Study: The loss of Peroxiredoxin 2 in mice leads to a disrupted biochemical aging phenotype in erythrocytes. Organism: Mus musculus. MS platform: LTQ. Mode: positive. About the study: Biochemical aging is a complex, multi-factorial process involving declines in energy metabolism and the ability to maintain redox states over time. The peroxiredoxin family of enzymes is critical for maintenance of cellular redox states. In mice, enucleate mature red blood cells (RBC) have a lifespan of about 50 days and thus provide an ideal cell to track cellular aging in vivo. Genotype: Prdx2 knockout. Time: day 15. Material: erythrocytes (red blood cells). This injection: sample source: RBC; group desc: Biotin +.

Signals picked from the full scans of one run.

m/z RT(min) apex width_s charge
233.0 0.65 2.7e4 1 -
219.1 0.65 2.7e4 8 -
362.4 0.65 2.6e4 3 -
346.2 0.65 2.5e4 2 -
384.8 0.65 2.5e4 2 -
157.2 0.65 2.5e4 8 -
213.1 0.65 2.4e4 2 -
552.6 0.65 2.1e4 1 1
145.1 0.65 1.9e4 13 -
249.1 0.65 1.8e4 2 -
452.8 0.65 1.8e4 1 -
136.3 0.65 1.8e4 10 -
265.0 0.65 1.7e4 2 -
165.1 0.65 1.6e4 2 -
263.1 0.65 1.3e4 3 -
538.7 0.65 1.1e4 2 -
416.2 0.65 1.1e4 3 -
178.1 0.65 1.1e4 2 -
626.7 0.65 1.0e4 1 -
576.7 0.65 1.0e4 3 -
379.9 0.65 1.0e4 3 -
606.7 0.65 9.9e3 2 -
404.2 0.65 9.8e3 2 -
414.7 0.65 9.8e3 4 -
413.7 0.65 9.6e3 3 -
365.0 0.65 9.5e3 2 -
642.6 0.65 9.4e3 1 -
352.0 0.65 8.7e3 2 -
520.6 0.65 8.2e3 2 -
611.8 0.65 7.9e3 3 -
777.9 0.65 7.4e3 2 -
557.9 0.65 7.3e3 2 -
351.1 0.65 7.3e3 5 -
502.8 0.65 6.8e3 1 -
304.0 0.65 6.6e3 4 -
519.9 0.65 6.6e3 2 -
438.9 0.65 6.6e3 1 -
240.2 0.65 6.3e3 3 -
133.1 0.66 4.6e4 7 -
257.0 0.66 2.4e4 2 -
128.1 0.66 1.7e4 2 -
238.2 0.66 1.7e4 2 -
402.8 0.66 1.5e4 1 -
113.0 0.66 1.5e4 1 -
408.7 0.66 1.4e4 3 -
522.5 0.66 1.3e4 1 -
305.0 0.66 1.3e4 2 -
241.1 0.66 1.2e4 3 -
483.8 0.66 9.9e3 2 -
387.9 0.66 8.2e3 2 -
289.0 0.66 8.2e3 4 -
142.2 0.66 8.0e3 2 -
331.2 0.66 8.0e3 2 -
407.6 0.66 7.5e3 3 -
321.3 0.66 7.1e3 2 -
292.0 0.66 7.0e3 4 -
518.8 0.66 6.3e3 3 -
216.1 0.66 5.2e4 2 -
126.1 0.66 3.3e4 2 -
292.9 0.66 2.6e4 4 -
308.0 0.66 2.4e4 2 -
215.1 0.66 1.2e4 9 -
443.8 0.66 1.1e4 3 -
336.1 0.66 9.6e3 3 -
314.0 0.66 9.5e3 2 -
525.8 0.66 8.8e3 5 -
277.1 0.67 5.1e4 2 -
197.1 0.67 3.8e4 3 -
225.1 0.67 3.5e4 3 -
130.3 0.67 3.2e4 5 -
309.1 0.67 2.5e4 2 -
228.1 0.67 2.4e4 3 -
307.1 0.67 1.5e4 3 -
382.7 0.67 1.4e4 2 -
212.2 0.67 1.2e4 3 -
120.2 0.68 3.6e4 2 -
251.1 0.68 1.8e4 6 -
229.1 0.68 1.1e4 12 -
299.1 0.68 9.2e3 11 -
315.0 0.68 7.3e3 3 -
201.2 0.68 5.6e4 3 -
338.2 0.68 5.0e4 2 -
162.2 0.68 4.1e4 2 -
187.2 0.68 3.6e4 4 -
471.8 0.68 2.6e4 3 -
221.1 0.68 2.0e4 4 -
354.9 0.68 1.8e4 6 -
267.1 0.68 1.4e4 5 -
184.1 0.68 1.4e4 5 -
291.2 0.68 7.7e3 3 -
248.1 0.69 3.3e4 2 -
193.2 0.69 3.0e4 2 -
172.1 0.69 2.0e4 4 -
220.0 0.70 5.2e4 3 -
121.1 0.70 3.9e4 2 1
337.0 0.70 9.1e3 5 -
322.4 0.70 7.0e3 5 -
115.2 0.70 1.7e4 8 -
200.2 0.70 1.5e4 3 -
183.1 0.70 1.3e4 29 -
283.1 0.70 1.3e4 16 -
252.2 0.70 1.2e4 2 -
253.2 0.70 9.7e3 5 -
270.2 0.70 8.5e3 7 -
300.0 0.70 7.3e3 2 -
345.9 0.71 1.3e4 2 1
230.2 0.71 1.1e4 2 -
280.1 0.71 8.3e3 8 -
345.1 0.71 6.6e3 3 -
159.1 0.72 3.3e4 3 -
271.1 0.72 1.3e4 23 -
276.2 0.72 9.5e3 1 -
146.2 0.72 4.8e4 2 -
371.1 0.73 1.4e4 11 -
454.9 0.74 3.0e4 3 1
323.2 0.74 2.3e4 3 -
453.9 0.74 9.2e3 3 -
379.2 0.75 1.5e4 4 -
373.2 0.75 1.4e4 4 -
312.4 0.75 7.8e3 5 -
372.2 0.75 7.5e3 5 -
374.2 0.75 5.1e4 4 -
310.1 0.75 1.5e4 5 -
303.0 0.76 7.9e3 2 -
272.1 0.77 1.1e4 5 -
509.8 0.77 8.5e3 3 1
244.2 0.77 8.5e3 3 -
277.1 0.77 1.2e4 3 -
293.1 0.77 7.6e3 4 -
369.3 0.78 4.2e4 8 1
190.2 0.78 1.2e4 2 -
411.1 0.79 7.1e3 4 -
144.1 0.80 2.5e4 3 -
684.2 0.80 8.9e3 2 1
268.2 0.80 6.2e3 4 -
274.2 0.80 8.4e3 4 -
246.1 0.82 2.8e4 4 -
175.1 0.83 2.2e4 3 -
430.9 0.83 6.4e3 3 1
269.1 0.84 2.5e4 2 -
309.0 0.84 9.7e3 4 -
330.0 0.84 9.1e3 13 -
292.0 0.85 1.3e4 3 -
314.1 0.86 7.0e3 6 -
336.1 0.88 3.5e4 3 -
301.1 0.88 8.0e3 5 -
578.0 0.89 8.5e3 2 1
306.1 0.89 5.2e4 2 1
278.2 0.89 1.5e4 4 -
248.2 0.92 1.3e4 3 -
276.1 0.93 5.7e4 2 -
249.1 0.93 2.6e4 3 1
401.3 0.95 6.9e3 11 -
411.1 0.96 1.1e4 10 -
146.2 0.97 1.4e4 2 -
429.1 0.97 6.8e3 7 1
484.3 0.99 3.7e4 4 1
224.1 0.99 1.9e4 3 -
218.1 0.99 1.2e4 5 -
240.1 0.99 1.2e4 2 -
274.1 0.99 1.1e4 2 -
162.1 0.99 8.8e3 3 -
424.9 0.99 8.1e3 2 1
412.1 0.99 7.9e3 7 -
526.9 1.00 2.3e4 10 -
256.1 1.00 2.2e4 2 -
409.9 1.00 6.1e3 2 -
428.0 1.01 2.9e4 10 -
133.1 1.01 2.9e4 2 -
130.1 1.03 2.4e4 3 -
409.1 1.04 2.3e4 2 -
318.0 1.08 7.3e3 1 -
535.2 1.08 7.0e3 2 1
337.2 1.08 6.6e3 4 -
329.2 1.08 6.5e3 5 -
564.0 1.09 4.0e4 3 1
186.1 1.09 2.7e4 13 -
208.1 1.09 2.0e4 2 -
275.9 1.09 1.3e4 2 -
312.7 1.09 1.3e4 2 -
368.0 1.09 8.3e3 3 -
320.2 1.09 7.6e3 4 -
356.2 1.09 7.0e3 2 -
437.9 1.09 6.4e3 3 -
192.1 1.09 2.1e4 2 -
229.3 1.09 1.7e4 3 -
158.2 1.09 1.5e4 2 -
385.7 1.09 1.2e4 3 -
695.8 1.09 9.2e3 2 -
315.1 1.09 7.0e3 4 -
563.4 1.10 2.8e4 2 -
222.0 1.10 2.1e4 2 -
230.1 1.10 1.9e4 2 -
398.9 1.10 1.4e4 2 -
490.9 1.10 1.1e4 1 -
243.1 1.10 9.0e3 6 -
250.0 1.10 6.8e3 2 -
261.1 1.10 6.2e3 2 -
247.1 1.11 2.3e4 2 -
279.9 1.11 1.1e4 2 -
